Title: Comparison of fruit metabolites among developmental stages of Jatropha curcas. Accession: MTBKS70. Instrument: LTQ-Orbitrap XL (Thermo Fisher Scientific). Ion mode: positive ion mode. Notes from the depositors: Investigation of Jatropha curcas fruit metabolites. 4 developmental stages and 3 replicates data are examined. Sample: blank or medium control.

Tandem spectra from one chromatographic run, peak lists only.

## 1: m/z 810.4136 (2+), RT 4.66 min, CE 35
vs (> 50 %) at m/z 680.6089,736.3990,737.0463.
s (15–50 %) at m/z 679.7884,722.6404,801.7805,1164.4879,1165.5244.
m (4–15 %) at m/z 308.1927,456.3000,665.8182,666.5714,723.6738,728.0080,738.0834,787.8799,788.5483,793.1089,794.0432,802.5308,994.3766,995.4274,1065.4572,1066.4675,1166.4963,1221.4875,1222.5809.
w (≤ 4 %) at m/z 555.2457.

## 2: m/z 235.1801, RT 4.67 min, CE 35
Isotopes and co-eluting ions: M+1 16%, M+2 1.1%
vs (> 50 %) at m/z 86.0289.
s (15–50 %) at m/z 166.0932.
m (4–15 %) at m/z 87.0390.
w (≤ 4 %) at m/z 151.0074.

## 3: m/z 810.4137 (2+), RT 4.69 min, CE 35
vs (> 50 %) at m/z 736.5341.
s (15–50 %) at m/z 679.8381,680.5406,737.5379,1164.4327.
m (4–15 %) at m/z 666.1459,722.3615,723.1216,788.0332,793.5470,801.9094,1065.3763,1066.4773,1165.4944,1221.5288,1222.5437.
w (≤ 4 %) at m/z 308.1925,681.3762,727.7205,728.6335,789.0385,994.5532,1166.4756,1223.5781.

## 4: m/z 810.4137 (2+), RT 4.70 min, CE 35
vs (> 50 %) at m/z 736.6077.
s (15–50 %) at m/z 680.0612,737.6033,801.7928,1164.4758.
m (4–15 %) at m/z 666.1285,681.0771,722.6458,787.8092,788.6474,793.1827,802.5223,1065.4680,1066.4727,1165.4897,1166.4736,1221.5498,1222.5610.
w (≤ 4 %) at m/z 308.2124,456.3149,667.1069,723.5299,727.8142,793.9080,994.4047,995.4398.

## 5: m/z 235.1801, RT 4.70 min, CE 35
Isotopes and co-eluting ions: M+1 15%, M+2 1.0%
vs (> 50 %) at m/z 86.0647.
s (15–50 %) at m/z 166.1021.
w (≤ 4 %) at m/z 150.9829.

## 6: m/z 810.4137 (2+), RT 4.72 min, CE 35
vs (> 50 %) at m/z 736.5405.
s (15–50 %) at m/z 679.8942,680.5327,737.5391,1164.4481.
m (4–15 %) at m/z 666.0383,722.5723,723.5234,787.8917,788.5275,793.6918,802.0084,1065.4156,1066.4841,1165.4573,1166.4778,1221.4536,1222.3740.
w (≤ 4 %) at m/z 308.1819,456.2004,538.3512,681.4492,727.6381,728.5293,780.3665,801.3820,994.4235,995.4302.

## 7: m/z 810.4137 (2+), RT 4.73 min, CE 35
vs (> 50 %) at m/z 680.4455,736.3316,737.0945.
s (15–50 %) at m/z 666.2942,679.8061,788.6026,801.7343,1164.4385,1165.6016.
m (4–15 %) at m/z 308.1776,681.5448,722.3288,723.0206,787.8292,793.7203,802.5323,994.3084,1065.4500,1066.4045,1166.5966,1221.4811,1222.5752.
w (≤ 4 %) at m/z 439.1490,456.2441,555.0994,727.7713,794.4691,995.3467.

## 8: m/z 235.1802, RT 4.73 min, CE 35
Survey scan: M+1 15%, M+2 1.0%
vs (> 50 %) at m/z 86.0874.
s (15–50 %) at m/z 166.0929.
m (4–15 %) at m/z 87.0629.
w (≤ 4 %) at m/z 151.0564.

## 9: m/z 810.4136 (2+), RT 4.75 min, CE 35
vs (> 50 %) at m/z 736.5659.
s (15–50 %) at m/z 679.7824,680.3927,737.5361,788.1340,1164.4728.
m (4–15 %) at m/z 665.8214,666.6074,681.0237,722.3212,723.1371,727.8788,793.1718,794.0037,801.8152,994.3845,1065.4199,1066.4910,1165.5427,1221.5197,1222.5552.
w (≤ 4 %) at m/z 308.2701,456.4312,789.0769,802.6389,995.4509,1166.6104,1223.6592.

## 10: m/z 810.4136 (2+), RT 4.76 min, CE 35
vs (> 50 %) at m/z 736.6094.
s (15–50 %) at m/z 679.8587,680.5740,737.5558,801.9240,1164.5073.
m (4–15 %) at m/z 665.8741,666.5792,722.3425,723.1010,788.0226,788.8449,793.1393,994.4712,1065.4767,1165.4795,1166.5336,1221.4792,1222.5151.
w (≤ 4 %) at m/z 308.2021,456.2361,681.5958,727.8603,793.9959,1066.5181,1223.6921.

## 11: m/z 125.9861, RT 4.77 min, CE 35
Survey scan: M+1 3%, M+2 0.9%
vs (> 50 %) at m/z 84.9310.

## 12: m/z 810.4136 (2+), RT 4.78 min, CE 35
vs (> 50 %) at m/z 736.5867.
s (15–50 %) at m/z 679.8785,680.6220,737.6014,801.8543,1164.4889.
m (4–15 %) at m/z 666.0659,722.6458,788.0303,789.0856,793.5720,994.3465,1065.3787,1165.4741,1221.5093,1222.5566.
w (≤ 4 %) at m/z 308.2052,456.0716,667.0236,723.7202,728.1202,792.8718,995.4250,1066.4958,1166.4912.

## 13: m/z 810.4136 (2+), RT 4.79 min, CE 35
vs (> 50 %) at m/z 680.0844,736.3802,737.0418.
s (15–50 %) at m/z 666.0103,681.0322,722.6587,788.1204,801.7815,1065.4836,1164.4946,1165.5254.
m (4–15 %) at m/z 308.1245,737.9459,788.9974,793.1920,794.0651,802.5772,994.4370,995.5445,1066.4788,1166.5093,1221.4672,1222.5034.
w (≤ 4 %) at m/z 456.2083,538.3558,667.1163,728.3218,1067.4941.

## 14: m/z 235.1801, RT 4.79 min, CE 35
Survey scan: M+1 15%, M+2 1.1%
vs (> 50 %) at m/z 86.0371.
s (15–50 %) at m/z 166.0923.
m (4–15 %) at m/z 87.0508.
w (≤ 4 %) at m/z 151.0966.

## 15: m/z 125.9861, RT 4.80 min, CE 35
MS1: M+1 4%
vs (> 50 %) at m/z 84.9229.

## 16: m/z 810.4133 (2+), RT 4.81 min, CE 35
vs (> 50 %) at m/z 736.6199.
s (15–50 %) at m/z 679.7682,680.6225,1164.3920.
m (4–15 %) at m/z 665.8074,666.6789,722.3366,723.1678,727.7343,737.5190,788.0436,793.7175,801.7925,1065.4456,1066.4583,1165.4512,1166.4497,1221.4624.
w (≤ 4 %) at m/z 308.3093,728.5541,788.8552,792.8441,994.3728,995.3912,1222.5776.

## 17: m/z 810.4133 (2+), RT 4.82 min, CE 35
vs (> 50 %) at m/z 736.5738.
s (15–50 %) at m/z 679.8113,680.4972,737.5405,788.2825,801.8240,1164.4786.
m (4–15 %) at m/z 666.0974,722.6788,793.6126,802.4902,1065.3672,1066.4543,1165.5005,1166.5818,1221.4218,1222.5198.
w (≤ 4 %) at m/z 308.1541,456.1370,667.1025,681.5669,723.6099,727.6785,794.6262,994.4739.

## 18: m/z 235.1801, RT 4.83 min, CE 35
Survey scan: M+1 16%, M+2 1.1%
vs (> 50 %) at m/z 86.0517.
s (15–50 %) at m/z 166.1002.
m (4–15 %) at m/z 87.0883.
w (≤ 4 %) at m/z 151.0841,221.1121.

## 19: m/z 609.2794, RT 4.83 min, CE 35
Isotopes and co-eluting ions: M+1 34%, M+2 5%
vs (> 50 %) at m/z 397.2198,398.2773,448.2335,449.2061.
s (15–50 %) at m/z 195.1066,578.2802.
m (4–15 %) at m/z 196.2258,236.2253,365.2623,366.2984,368.2527,369.3210,435.3616,436.2302,437.3002,577.4597,592.3018.
w (≤ 4 %) at m/z 192.1412,224.1056,237.1763,337.3136,381.3203,414.3202,593.3747.

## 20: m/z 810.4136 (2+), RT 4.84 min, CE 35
vs (> 50 %) at m/z 736.5407.
s (15–50 %) at m/z 679.7971,680.5002,737.5086,1164.4150.
m (4–15 %) at m/z 665.8577,666.5528,722.3415,723.0600,787.9109,788.5919,793.3380,801.8047,1065.4690,1165.4839,1166.4902,1221.4824,1222.5996.
w (≤ 4 %) at m/z 308.1917,456.2416,681.4796,727.7878,794.0442,994.3264,995.3853,1066.4702,1223.6770.

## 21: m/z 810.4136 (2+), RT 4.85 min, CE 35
vs (> 50 %) at m/z 736.2928,737.1151.
s (15–50 %) at m/z 666.0747,679.8444,680.5723,722.6918,788.6366,801.8083,1164.4680,1165.4718.
m (4–15 %) at m/z 667.1194,681.5866,723.5840,787.7654,793.1648,793.8871,802.5092,994.3982,1065.5149,1066.4757,1166.5305,1221.5012,1222.5396.
w (≤ 4 %) at m/z 308.2101,456.2290,794.5550,995.2781,1223.6401.

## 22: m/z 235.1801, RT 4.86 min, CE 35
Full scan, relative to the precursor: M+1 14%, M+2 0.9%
vs (> 50 %) at m/z 86.0219.
s (15–50 %) at m/z 166.0382.
m (4–15 %) at m/z 87.0391.
w (≤ 4 %) at m/z 151.0426,167.1459,221.0672.

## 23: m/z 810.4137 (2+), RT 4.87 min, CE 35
vs (> 50 %) at m/z 680.1541,736.3580,737.0888.
s (15–50 %) at m/z 666.0667,681.1297,722.6542,788.5822,801.6980,1164.5536,1165.5505.
m (4–15 %) at m/z 308.1911,456.2339,538.3278,667.0710,723.5665,727.6185,728.5190,738.1309,787.8560,793.1902,802.5303,994.4899,1065.4615,1066.4761,1166.6335,1221.5233,1222.4836.
w (≤ 4 %) at m/z 794.0571.

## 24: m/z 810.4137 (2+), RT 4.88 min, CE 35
vs (> 50 %) at m/z 736.6207.
s (15–50 %) at m/z 680.0707,737.4122,788.0547,801.8395,1164.4729.
m (4–15 %) at m/z 666.0539,667.0783,681.1160,722.7391,738.1980,794.1514,802.4886,994.3958,1065.3816,1066.4993,1165.5127,1166.5745,1221.5522,1222.5353.
w (≤ 4 %) at m/z 308.1730,456.3226,538.2965,728.0732,788.9466,792.5554,793.3148,995.4146.

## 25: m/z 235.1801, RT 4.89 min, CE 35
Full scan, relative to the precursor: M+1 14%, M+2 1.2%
vs (> 50 %) at m/z 86.0819.
s (15–50 %) at m/z 166.0762.
m (4–15 %) at m/z 87.0808.
w (≤ 4 %) at m/z 151.0809,167.1317.

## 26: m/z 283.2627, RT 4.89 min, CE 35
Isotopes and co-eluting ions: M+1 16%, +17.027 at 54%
vs (> 50 %) at m/z 247.2864,265.1672.
s (15–50 %) at m/z 95.1127,109.0382,149.1597.
m (4–15 %) at m/z 93.0780,97.0693,121.1599,123.1381,137.1159,151.1605,163.2061,165.1021,169.0934,177.1096,191.2367,267.1016.
w (≤ 4 %) at m/z 83.0732,111.1105,125.0689,155.1101,205.2437,225.2005,237.0464,241.1252.

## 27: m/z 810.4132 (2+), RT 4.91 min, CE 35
vs (> 50 %) at m/z 680.5270,736.3664,737.0722.
s (15–50 %) at m/z 679.7853,722.6334,787.9848,801.7768,1164.4636,1165.5317.
m (4–15 %) at m/z 308.1958,665.8509,666.5764,681.5703,723.7086,728.1558,738.0227,788.9777,793.1702,794.1939,802.5764,994.5118,1065.4401,1066.4724,1166.4982,1221.5637,1222.6335.
w (≤ 4 %) at m/z 456.2974,1223.6292.

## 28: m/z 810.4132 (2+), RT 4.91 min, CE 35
vs (> 50 %) at m/z 736.6107.
s (15–50 %) at m/z 679.8419,680.5914,737.5728,788.0658,802.1140,1164.4480.
m (4–15 %) at m/z 665.8839,666.5460,722.6686,788.9605,1065.4656,1066.4761,1165.4819,1221.4559,1222.5701.
w (≤ 4 %) at m/z 308.1576,439.0844,456.2852,681.6144,723.6768,728.2573,793.4146,794.2841,801.3417,994.4453,995.3899,1166.4600.

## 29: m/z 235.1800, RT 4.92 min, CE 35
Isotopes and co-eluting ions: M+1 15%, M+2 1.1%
vs (> 50 %) at m/z 86.0593.
s (15–50 %) at m/z 166.0869.
m (4–15 %) at m/z 87.0491.
w (≤ 4 %) at m/z 151.0727,167.1699.

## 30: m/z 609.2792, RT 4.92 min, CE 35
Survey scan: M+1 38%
vs (> 50 %) at m/z 397.1919,398.2112,448.2460,449.2573.
s (15–50 %) at m/z 195.0933,578.2697.
m (4–15 %) at m/z 196.1783,236.1515,365.2500,366.2645,368.2039,369.2961,436.2449,437.2354,577.2328,592.3148.
w (≤ 4 %) at m/z 174.1902,237.1689,337.3083,355.2159,367.3870,404.1713,434.2048,435.3228,591.1962,593.3358.

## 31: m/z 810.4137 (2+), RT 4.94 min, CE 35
vs (> 50 %) at m/z 736.2713,736.9100.
s (15–50 %) at m/z 666.0845,679.8231,680.4813,737.5897,787.7946,788.5452,801.8326,1164.5223,1165.5632,1221.5012.
m (4–15 %) at m/z 308.2310,456.2574,681.5546,722.4012,723.1384,727.6698,793.2021,793.8434,994.4548,1065.4229,1066.4773,1166.5354,1222.5708,1223.5496.
w (≤ 4 %) at m/z 667.1342,728.4644.

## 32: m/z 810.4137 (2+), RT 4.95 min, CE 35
vs (> 50 %) at m/z 679.8952,680.5479,736.2903,736.9766,802.0905.
s (15–50 %) at m/z 666.0731,722.5878,737.6138,788.6430,1065.4988,1164.4702,1165.5400.
m (4–15 %) at m/z 456.2031,681.4645,723.4886,728.0651,787.8669,792.7308,793.5383,794.4644,801.4393,994.4553,995.3807,1066.4370,1166.5630,1221.5471,1222.5088,1223.5138.

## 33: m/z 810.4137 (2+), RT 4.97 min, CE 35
vs (> 50 %) at m/z 736.5986.
s (15–50 %) at m/z 679.8010,680.5244,737.5952,1164.5286.
m (4–15 %) at m/z 665.8406,666.5449,722.3391,723.1350,787.8680,788.5988,793.4952,801.8129,1065.4126,1066.4469,1165.5044,1166.4785,1221.5983,1222.6133.
w (≤ 4 %) at m/z 308.2016,456.2841,681.5001,727.7587,802.6994,994.4157.

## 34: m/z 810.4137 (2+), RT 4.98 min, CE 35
vs (> 50 %) at m/z 736.5442.
s (15–50 %) at m/z 680.0980,737.5270,788.0777,802.0193,1164.4971.
m (4–15 %) at m/z 665.9141,666.7574,681.0853,722.6297,789.1158,793.4529,801.3962,994.3380,1065.4221,1066.4447,1165.5142,1166.5132,1221.5605,1222.5811.
w (≤ 4 %) at m/z 308.2562,456.1820,723.6060,727.6080.

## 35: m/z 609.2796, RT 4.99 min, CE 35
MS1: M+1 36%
vs (> 50 %) at m/z 397.1809,398.2779,448.2442,449.2292.
s (15–50 %) at m/z 195.0796,578.2769.
m (4–15 %) at m/z 196.0809,236.1241,365.2314,366.2489,368.2553,369.3304,436.2259,437.2802,577.2440,592.3110,593.2505.
w (≤ 4 %) at m/z 174.0774,224.1337,237.2743,337.3301,355.1782,380.2909,404.3115,434.1548,435.3954,561.0830.

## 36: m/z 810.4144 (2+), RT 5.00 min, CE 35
vs (> 50 %) at m/z 680.0806,736.8609.
s (15–50 %) at m/z 736.2460,788.1254,1164.4697.
m (4–15 %) at m/z 665.8320,666.6483,681.0880,722.6155,727.9841,789.0756,793.3212,801.7119,994.4294,1065.4860,1066.4929,1165.5089,1166.4956,1221.4963,1222.5215.
w (≤ 4 %) at m/z 308.3438,456.2548,723.5062,794.1219,802.4889,995.4810.

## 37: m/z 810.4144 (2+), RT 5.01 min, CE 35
vs (> 50 %) at m/z 736.5651.
s (15–50 %) at m/z 679.8215,680.5104,737.5189,788.0905,801.8830,1164.4385.
m (4–15 %) at m/z 665.8270,666.5577,681.4797,722.4255,723.0467,793.2024,994.3728,1065.4658,1066.4626,1165.5121,1166.5502,1221.5129,1222.5740.
w (≤ 4 %) at m/z 308.2330,456.2192,723.7351,727.6553,728.3416,788.9528,794.1157,995.5157.

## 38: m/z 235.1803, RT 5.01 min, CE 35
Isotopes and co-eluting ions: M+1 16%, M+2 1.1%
vs (> 50 %) at m/z 86.0601.
s (15–50 %) at m/z 166.0594.
m (4–15 %) at m/z 87.0410.
w (≤ 4 %) at m/z 151.0809,167.1823,221.1460.

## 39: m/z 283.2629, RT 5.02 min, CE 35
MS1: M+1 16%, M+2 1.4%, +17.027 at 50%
vs (> 50 %) at m/z 247.3123,265.1705.
s (15–50 %) at m/z 109.1187,149.1504.
m (4–15 %) at m/z 83.1038,93.0358,97.0448,107.1479,111.0320,123.0722,151.1314,155.1434,163.1136,165.1475,169.0358,177.2042,241.1093,267.0602.
w (≤ 4 %) at m/z 85.0874,113.0784,124.9932,183.0659,205.2118,222.9423,225.1578,237.1701,253.1027.

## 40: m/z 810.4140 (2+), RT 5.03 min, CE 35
vs (> 50 %) at m/z 736.6185.
s (15–50 %) at m/z 679.8696,680.6469,737.5920,788.1791,1164.4521.
m (4–15 %) at m/z 666.0074,722.4733,723.1672,793.5275,802.0980,994.4070,1065.4810,1066.5742,1165.5222,1166.5691,1221.4531,1222.5619.
w (≤ 4 %) at m/z 308.1840,667.0287,728.0860,792.7626,801.3958,995.3895,1223.6062.

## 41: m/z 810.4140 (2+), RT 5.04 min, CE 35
vs (> 50 %) at m/z 680.0743,736.4029,737.0427,801.7980.
s (15–50 %) at m/z 722.6434,788.5256,1164.4878,1165.5206.
m (4–15 %) at m/z 456.2831,665.8828,666.5510,681.0545,723.6343,727.6716,728.5002,737.9828,787.7838,793.3494,794.1160,802.5417,994.4539,1065.4285,1066.4690,1166.5763,1221.4976,1222.5581.
w (≤ 4 %) at m/z 308.2736,439.2101.

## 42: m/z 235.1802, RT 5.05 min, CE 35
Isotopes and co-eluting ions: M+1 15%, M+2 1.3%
vs (> 50 %) at m/z 86.0609.
s (15–50 %) at m/z 166.0450.
m (4–15 %) at m/z 87.0526.
w (≤ 4 %) at m/z 151.0487,167.0405.

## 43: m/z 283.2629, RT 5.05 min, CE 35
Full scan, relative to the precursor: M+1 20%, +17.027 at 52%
vs (> 50 %) at m/z 247.2260,265.1587.
s (15–50 %) at m/z 95.1182,109.0514,135.1148,149.1026.
m (4–15 %) at m/z 93.0872,97.1280,107.1296,111.0569,121.0783,137.0815,151.1790,155.0886,163.1151,168.9745,177.1646,241.1356,267.1615.
w (≤ 4 %) at m/z 99.0842,125.0484,183.1486,225.1133,237.0734,255.1788.

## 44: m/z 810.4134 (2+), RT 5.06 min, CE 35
vs (> 50 %) at m/z 680.0580,736.3690,737.1129.
s (15–50 %) at m/z 681.0768,788.4971,801.7269,1164.3982,1165.4888.
m (4–15 %) at m/z 456.1747,665.8265,666.6364,722.4063,723.0123,727.7053,787.7974,793.1777,794.0046,802.6086,994.3955,995.4282,1065.4421,1066.5964,1166.5448,1221.6025,1222.5159.
w (≤ 4 %) at m/z 308.2062,439.1688,728.5899.

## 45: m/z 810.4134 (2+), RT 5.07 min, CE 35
vs (> 50 %) at m/z 736.6264.
s (15–50 %) at m/z 679.8981,680.6515,737.6050,788.0772,801.8204,1164.4915.
m (4–15 %) at m/z 665.9441,666.5491,722.6755,789.0662,793.6565,802.4854,994.3773,1065.4294,1066.5017,1165.5710,1166.5747,1221.4492,1222.5430.
w (≤ 4 %) at m/z 308.1513,456.3015,723.5788,727.7726,795.0021,995.4721,1223.5602.

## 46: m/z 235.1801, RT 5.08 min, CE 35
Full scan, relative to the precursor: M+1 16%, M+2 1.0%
vs (> 50 %) at m/z 86.0682.
s (15–50 %) at m/z 166.0638.
m (4–15 %) at m/z 87.1211.
w (≤ 4 %) at m/z 151.0448,194.8865,221.0924.

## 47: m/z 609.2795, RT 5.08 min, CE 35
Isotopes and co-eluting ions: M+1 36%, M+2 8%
vs (> 50 %) at m/z 397.2241,398.2319,448.2282,449.2866.
s (15–50 %) at m/z 195.0107,578.3600.
m (4–15 %) at m/z 196.1416,236.1466,365.3054,366.2853,368.2073,369.3027,435.4527,436.2312,437.2691,577.2335.
w (≤ 4 %) at m/z 174.0262,192.2327,224.1819,237.2433,337.2735,414.3035,434.2732,561.3082,591.6811,592.3391,593.2381.

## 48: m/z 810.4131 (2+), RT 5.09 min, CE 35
vs (> 50 %) at m/z 736.3348,736.9418.
s (15–50 %) at m/z 679.8008,680.5197,737.5540,788.0676,801.7894,1164.4999,1165.4966.
m (4–15 %) at m/z 665.8960,666.5690,681.5488,722.4326,723.1509,727.7153,788.9186,793.5554,994.4202,1065.4353,1066.4681,1166.5018,1221.5437,1222.6262.
w (≤ 4 %) at m/z 308.3055,456.1687,792.9099,802.5266,1223.6152.

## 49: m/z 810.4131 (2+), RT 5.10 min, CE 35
vs (> 50 %) at m/z 680.0643,736.3719,737.1732.
s (15–50 %) at m/z 801.8063,1164.5161,1165.5024.
m (4–15 %) at m/z 665.8129,666.4180,680.9039,681.5067,722.4634,723.0955,727.8027,787.8659,788.6070,793.2424,794.1061,802.4848,994.4995,1065.4360,1066.4835,1166.5051,1221.5315,1222.5179.
w (≤ 4 %) at m/z 308.3379,456.2885,667.1436,1358.6273.

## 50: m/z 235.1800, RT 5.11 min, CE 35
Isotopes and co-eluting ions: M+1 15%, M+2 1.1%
vs (> 50 %) at m/z 86.0287.
s (15–50 %) at m/z 166.0527.
m (4–15 %) at m/z 151.1216.
w (≤ 4 %) at m/z 167.1428,221.0423.

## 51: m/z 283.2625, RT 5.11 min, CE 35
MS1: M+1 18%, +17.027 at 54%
vs (> 50 %) at m/z 247.2086,265.1866.
s (15–50 %) at m/z 95.0817,135.1292.
m (4–15 %) at m/z 97.0250,107.1261,111.0491,121.0923,123.1224,137.1324,151.1696,163.1226,165.1986,169.1878,177.1988,191.1196,266.9814.
w (≤ 4 %) at m/z 81.1142,155.0270,205.2585,223.1160,225.0005,237.1752,241.1815.
